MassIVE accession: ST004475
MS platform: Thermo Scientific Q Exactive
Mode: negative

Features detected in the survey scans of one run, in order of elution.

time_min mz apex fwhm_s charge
1.05 310.935 3.2e4 3 -
1.06 159.939 2.7e5 6 -
1.06 142.925 7.7e4 5 -
1.06 158.941 4.3e4 4 -
1.07 143.916 9.6e4 4 -
1.07 161.936 9.5e4 6 -
1.07 216.096 3.0e4 4 -
1.08 99.926 2.1e5 7 -
1.08 118.927 3.4e4 4 -
1.11 117.929 1.8e5 8 -
1.11 626.271 9.9e4 4 -
1.12 672.149 2.9e5 2 -
1.12 598.130 2.1e5 2 1
1.12 865.501 1.8e5 5 1
1.12 746.167 1.8e5 2 -
1.12 114.934 7.5e4 6 -
1.13 443.248 2.6e5 7 -
1.13 242.056 1.9e5 7 -
1.13 735.119 1.1e5 5 -
1.13 120.987 7.5e4 6 -
1.14 150.009 3.4e5 6 -
1.14 250.145 3.0e5 7 -
1.14 607.094 2.9e5 5 -
1.14 671.107 2.2e5 5 -
1.14 415.288 2.0e5 7 -
1.14 655.421 1.9e5 7 1
1.14 722.599 1.8e5 5 -
1.14 239.178 1.7e5 6 -
1.14 443.319 1.6e5 6 -
1.14 507.085 1.6e5 6 -
1.14 236.096 1.6e5 8 -
1.14 455.318 1.2e5 5 -
1.14 430.390 9.0e4 5 -
1.14 173.025 8.7e4 4 -
1.14 534.302 8.1e4 3 -
1.14 621.110 7.7e4 3 -
1.14 203.033 7.2e4 4 -
1.14 100.737 6.6e4 3 -
1.15 507.030 2.4e5 6 -
1.15 151.006 2.1e5 6 -
1.15 205.160 2.0e5 6 -
1.15 484.305 1.8e5 4 -
1.15 433.140 1.4e5 7 -
1.15 300.030 1.2e5 7 -
1.15 92.022 1.1e5 4 -
1.15 419.229 9.6e4 3 -
1.15 196.011 8.2e4 3 -
1.16 74.990 2.3e5 6 -
1.16 653.301 2.3e5 4 1
1.16 543.082 2.3e5 3 -
1.16 293.179 2.1e5 5 -
1.16 455.191 1.9e5 5 -
1.16 581.049 1.6e5 6 -
1.16 279.163 1.5e5 7 -
1.16 669.162 1.3e5 3 -
1.16 491.284 1.1e5 3 -
1.16 505.051 1.0e5 4 -
1.16 257.103 9.4e4 5 -
1.16 252.073 9.2e4 3 -
1.17 415.307 3.4e5 6 1
1.17 427.287 3.2e5 6 -
1.17 357.014 2.8e5 7 -
1.17 868.607 2.8e5 4 -
1.17 672.137 1.9e5 5 -
1.17 431.032 1.8e5 6 -
1.17 167.020 1.7e5 5 -
1.17 309.174 1.7e5 4 -
1.17 685.543 1.7e5 5 -
1.17 226.007 1.5e5 11 -
1.17 282.995 1.5e5 5 -
1.17 445.084 1.4e5 3 -
1.17 426.291 1.3e5 3 -
1.17 479.070 1.3e5 4 -
1.17 395.244 1.3e5 7 -
1.17 413.291 1.2e5 5 -
1.17 352.213 1.2e5 5 -
1.17 150.013 1.1e5 5 -
1.17 639.501 1.0e5 3 -
1.17 317.072 9.9e4 4 -
1.17 523.062 7.4e4 3 -
1.18 413.272 2.6e5 5 -
1.18 319.231 2.2e5 3 -
1.18 467.243 1.8e5 5 -
1.18 389.076 1.8e5 5 -
1.18 451.306 1.6e5 6 -
1.18 376.271 1.3e5 4 -
1.18 226.025 1.3e5 6 -
1.18 713.574 1.2e5 3 -
1.18 91.957 1.1e5 3 -
1.18 313.256 9.5e4 5 -
1.19 433.012 3.2e5 6 -
1.19 221.155 3.1e5 10 -
1.19 866.591 2.5e5 5 1
1.19 466.302 2.4e5 4 -
1.19 339.327 2.3e5 4 -
1.19 367.358 1.6e5 3 -
1.19 461.312 1.3e5 3 -
1.19 410.222 9.0e4 3 -
1.19 404.302 9.0e4 5 -
1.19 353.200 8.9e4 3 -
1.20 243.069 2.8e5 5 -
1.20 375.025 2.4e5 5 -
1.21 294.982 2.7e5 4 -
1.21 405.286 2.2e5 3 -
1.21 315.058 2.2e5 5 -
1.21 438.244 1.7e5 10 -
1.21 309.280 1.7e5 2 -
1.21 280.094 1.5e5 7 -
1.21 243.053 8.4e4 6 -
1.22 301.023 3.4e5 5 -
1.22 223.134 2.9e5 14 -
1.22 377.004 2.9e5 3 -
1.22 412.065 2.7e5 5 -
1.22 339.290 2.7e5 3 -
1.22 402.020 2.3e5 3 -
1.22 273.127 2.3e5 3 -
1.22 433.049 2.2e5 4 -
1.22 411.334 2.2e5 4 -
1.22 363.202 1.7e5 8 -
1.22 237.150 1.5e5 6 -
1.22 496.045 1.5e5 11 -
1.22 205.049 1.5e5 7 -
1.22 215.967 1.3e5 5 -
1.23 356.190 3.3e5 3 -
1.23 253.217 2.7e5 3 -
1.23 241.217 2.6e5 3 -
1.23 354.175 2.5e5 2 -
1.23 358.993 2.5e5 4 -
1.23 315.254 2.5e5 2 -
1.23 265.075 2.1e5 10 -
1.23 405.213 1.7e5 7 -
1.23 249.150 1.5e5 6 -
1.23 341.306 1.4e5 4 -
1.23 311.259 1.3e5 2 -
1.23 289.166 1.2e5 7 -
1.24 272.169 3.1e5 2 -
1.24 286.185 3.0e5 2 -
1.24 313.238 2.9e5 4 -
1.24 179.038 2.7e5 9 -
1.24 451.213 2.6e5 9 -
1.24 375.034 2.5e5 2 -
1.24 304.159 2.5e5 3 -
1.24 447.134 2.3e5 2 -
1.24 328.159 2.0e5 2 -
1.24 305.161 1.7e5 15 -
1.24 206.057 1.7e5 5 -
1.24 287.150 1.7e5 12 -
1.24 207.139 1.5e5 12 -
1.24 271.192 1.4e5 5 -
1.24 149.061 1.1e5 9 -
1.24 241.181 1.0e5 3 -
1.25 333.155 3.3e5 9 -
1.25 331.176 2.9e5 6 -
1.25 257.139 2.8e5 10 -
1.25 257.176 2.3e5 3 -
1.25 236.105 2.3e5 5 -
1.25 271.119 2.2e5 10 -
1.25 195.139 2.2e5 7 -
1.25 315.145 2.2e5 9 -
1.25 347.171 2.1e5 9 -
1.25 253.144 1.9e5 12 -
1.25 240.106 1.9e5 4 -
1.25 389.218 1.8e5 9 -
1.25 311.223 1.7e5 4 -
1.25 391.197 1.7e5 12 -
1.25 241.108 1.7e5 13 -
1.25 375.202 1.6e5 12 -
1.25 329.161 1.6e5 5 -
1.25 243.160 1.6e5 6 -
1.25 180.034 1.5e5 11 -
1.25 285.134 1.4e5 9 -
1.25 227.129 1.4e5 15 -
1.25 155.108 1.4e5 11 -
1.25 227.165 1.2e5 7 -
1.25 285.171 1.2e5 4 -
1.25 345.155 1.2e5 8 -
1.25 393.213 1.1e5 14 -
1.25 142.051 1.0e5 14 -
1.25 331.140 9.6e4 3 -
1.25 239.129 3.1e5 5 -
1.25 275.114 2.8e5 9 -
1.25 275.150 2.7e5 10 -
1.25 309.171 2.6e5 4 -
1.25 285.207 2.2e5 5 -
1.25 349.187 2.2e5 9 -
1.25 229.108 2.0e5 10 -
1.25 247.119 1.7e5 8 -
1.25 229.144 1.7e5 10 -
1.25 231.124 1.5e5 14 -
1.25 215.129 1.4e5 10 -
1.25 365.182 1.2e5 8 -
1.25 407.229 1.2e5 6 -
1.25 219.124 1.2e5 9 -
1.25 125.097 1.1e5 13 -
1.25 225.113 1.0e5 8 -
1.25 202.072 9.1e4 6 -
1.26 303.145 2.3e5 10 -
1.26 283.029 1.8e5 12 -
1.26 257.103 1.7e5 9 -
1.26 235.119 1.6e5 8 -
1.26 241.145 1.6e5 9 -
1.26 287.114 1.4e5 10 -
1.26 373.187 1.2e5 9 -
1.27 317.160 3.2e5 9 -
1.27 335.171 2.6e5 11 -
1.27 187.061 2.6e5 10 -
1.27 159.939 2.2e5 9 -
1.27 315.181 1.9e5 10 -
1.27 143.035 1.4e5 12 -
1.27 484.213 1.3e5 6 -
1.27 167.020 1.2e5 10 -
1.27 182.921 1.2e5 5 -
1.27 157.871 1.2e5 9 -
1.27 136.991 1.1e5 8 -
1.27 173.956 1.0e5 5 -
1.27 205.108 9.8e4 8 -
1.27 146.025 9.3e4 20 -
1.27 186.077 8.4e4 9 -
1.28 314.946 3.3e5 12 -
1.28 201.113 3.0e5 11 -
1.28 191.092 2.6e5 9 -
1.28 412.192 1.7e5 7 -
1.28 381.009 1.7e5 8 -
1.28 169.051 1.5e5 9 -
1.28 136.040 1.4e5 16 -
1.28 150.056 1.4e5 29 -
1.28 351.166 1.3e5 13 -
1.28 90.028 1.3e5 13 -
1.28 235.974 1.2e5 13 -
1.28 125.061 1.2e5 9 -
1.28 227.092 1.1e5 9 -
1.28 163.040 1.0e5 19 -
1.28 181.009 9.9e4 10 -
1.28 118.030 9.5e4 12 -
1.28 187.134 9.4e4 10 -
1.28 112.015 8.3e4 18 -
1.28 114.934 7.4e4 6 -
1.29 97.066 3.2e5 10 -
1.29 173.082 3.1e5 11 -
1.29 202.026 2.8e5 17 -
1.29 236.971 2.5e5 12 -
1.29 127.997 2.1e5 13 -
1.29 116.035 2.1e5 17 -
1.29 149.945 2.0e5 7 -
1.29 148.906 1.8e5 6 -
1.29 164.035 1.7e5 12 -
1.29 94.972 1.3e5 14 -
1.29 103.957 1.3e5 6 -
1.29 72.993 1.2e5 12 -
1.29 213.113 1.1e5 13 -
1.29 146.046 1.1e5 7 -
1.29 154.051 7.8e4 8 -
1.30 92.975 3.4e5 17 -
1.30 171.958 2.5e5 6 -
1.30 133.051 2.5e5 9 -
1.30 220.996 1.7e5 12 -
1.30 133.992 1.3e5 8 -
1.30 126.936 1.2e5 7 -
1.30 166.014 9.6e4 14 -
1.31 114.936 2.8e5 12 -
1.31 157.872 1.9e5 7 -
1.31 82.954 1.5e5 8 -
1.31 128.045 1.4e5 12 -
1.31 144.067 1.3e5 10 -
1.31 158.989 1.3e5 11 -
1.31 83.050 1.1e5 9 -
1.31 168.066 1.0e5 28 -
1.31 128.933 9.1e4 5 -
1.31 139.076 7.8e4 9 -
1.31 216.901 7.4e4 10 -
1.31 180.813 7.0e4 3 -
1.32 219.087 3.2e5 10 -
1.32 178.815 3.2e5 5 -
1.32 147.066 2.7e5 9 -
1.32 169.850 2.5e5 4 -
1.32 176.817 2.5e5 5 -
1.32 456.182 2.4e5 6 -
1.32 189.077 2.2e5 11 -
1.32 263.012 1.7e5 8 -
1.32 122.025 1.6e5 15 -
1.32 115.004 1.4e5 8 -
1.32 239.033 1.4e5 6 -
1.32 153.982 1.4e5 8 -
1.32 110.976 1.3e5 7 -
1.32 261.134 1.2e5 13 -
1.32 161.045 1.2e5 20 -
1.32 116.935 1.2e5 11 -
1.32 92.034 1.2e5 19 -
1.32 166.051 9.6e4 12 -
1.32 154.947 8.8e4 7 -
1.32 130.061 8.5e4 14 -
1.32 365.118 7.5e4 4 -
1.32 157.994 7.1e4 11 -
1.32 152.035 6.8e4 20 -
1.33 454.188 2.1e5 9 -
1.33 172.040 2.0e5 13 -
1.33 246.008 1.8e5 8 -
1.33 248.997 1.6e5 7 -
1.33 167.851 1.5e5 5 -
1.33 345.015 1.5e5 7 -
1.33 387.026 1.3e5 7 -
1.33 328.984 1.3e5 6 -
1.33 172.098 1.1e5 11 -
1.33 125.036 1.0e5 13 -
1.33 167.037 1.0e5 5 -
1.33 215.010 8.4e4 13 -
1.33 180.030 7.7e4 8 -
1.33 361.182 7.2e4 2 -
1.33 154.087 6.5e4 5 -
1.33 261.098 6.4e4 13 -
1.34 143.991 2.4e5 8 -
1.34 104.021 1.8e5 13 -
1.34 100.946 1.4e5 9 -
1.34 130.051 1.4e5 16 -
1.34 131.035 1.4e5 23 -
1.34 110.025 1.2e5 14 -
1.34 174.987 1.2e5 10 -
1.34 135.051 1.0e5 14 -
1.34 232.975 8.0e4 13 -
1.34 160.070 7.4e4 6 -
1.34 108.022 7.3e4 19 -
1.34 142.917 6.6e4 5 -
1.34 124.040 5.9e4 12 -
1.34 185.045 5.1e4 6 -
1.35 158.082 1.8e5 12 -
1.35 149.024 1.3e5 34 -
1.35 178.051 1.3e5 12 -
1.35 315.978 8.6e4 12 -
1.35 165.067 5.0e4 9 -
1.36 200.986 1.9e5 12 -
1.36 115.921 1.8e5 10 -
1.36 216.033 1.7e5 14 -
1.36 205.072 1.1e5 12 -
1.36 153.017 7.6e4 9 -
1.36 130.944 7.5e4 7 -
1.36 153.056 7.0e4 17 -
1.37 167.836 3.3e5 2 -
1.37 144.992 7.3e4 9 -
1.37 152.047 5.4e4 3 -
1.37 153.003 4.6e4 2 -
1.38 121.944 1.0e5 10 -
1.38 410.222 8.2e4 4 -
1.38 173.004 7.9e4 10 -
1.38 568.093 7.1e4 6 -
1.38 402.020 4.9e4 4 -
1.39 183.005 1.3e5 15 -
1.39 278.995 9.7e4 5 -
1.39 353.014 8.2e4 4 -
1.39 182.009 6.1e4 13 -
1.40 189.861 3.2e5 5 -
1.40 197.718 2.9e5 7 -
1.40 84.028 2.5e5 16 -
1.40 191.859 1.9e5 5 -
1.40 868.607 1.4e5 19 -
1.40 199.714 1.4e5 7 -
1.40 143.868 1.1e5 4 -
1.40 268.801 1.1e5 14 -
1.40 817.579 1.0e5 15 -
1.40 202.802 7.7e4 7 -
1.40 266.804 6.3e4 11 -
1.40 86.025 5.9e4 17 -
1.40 187.861 5.3e4 3 -
1.41 210.842 8.1e4 15 -
1.42 176.836 3.2e5 5 -
1.42 136.862 2.7e5 10 -
1.42 151.874 2.0e5 7 -
1.42 173.829 1.7e5 16 -
1.42 138.860 1.5e5 13 -
1.42 167.037 6.5e4 6 -
1.42 316.971 6.0e4 12 -
1.43 203.799 2.0e5 7 -
1.43 171.831 2.0e5 16 -
1.43 166.833 1.4e5 20 -
1.43 217.108 1.4e5 5 -
1.43 866.591 1.1e5 14 1
1.43 842.583 9.7e4 12 -
1.43 869.610 8.1e4 14 -
1.43 865.579 5.7e4 15 -
1.43 121.072 5.1e4 40 -
1.43 158.090 4.0e4 8 -
1.44 427.169 1.7e5 8 -
1.44 209.949 1.4e5 5 -
1.44 175.840 1.4e5 5 -
1.44 221.852 1.0e5 29 -
1.44 514.284 8.9e4 12 -
1.44 97.965 5.8e4 9 -
1.44 102.056 4.6e4 14 -
1.45 156.866 3.0e5 7 -
1.45 195.900 1.7e5 8 -
1.45 219.855 1.1e5 15 -
1.45 319.176 9.2e4 5 -
1.45 347.153 9.2e4 4 -
1.45 214.988 8.9e4 15 -
1.45 215.967 7.1e4 7 -
1.45 413.073 6.2e4 5 -
1.45 177.860 6.0e4 13 -
1.45 365.117 5.8e4 3 -
1.45 469.220 5.4e4 2 -
1.45 208.845 4.5e4 13 -
1.46 541.074 3.2e5 6 1
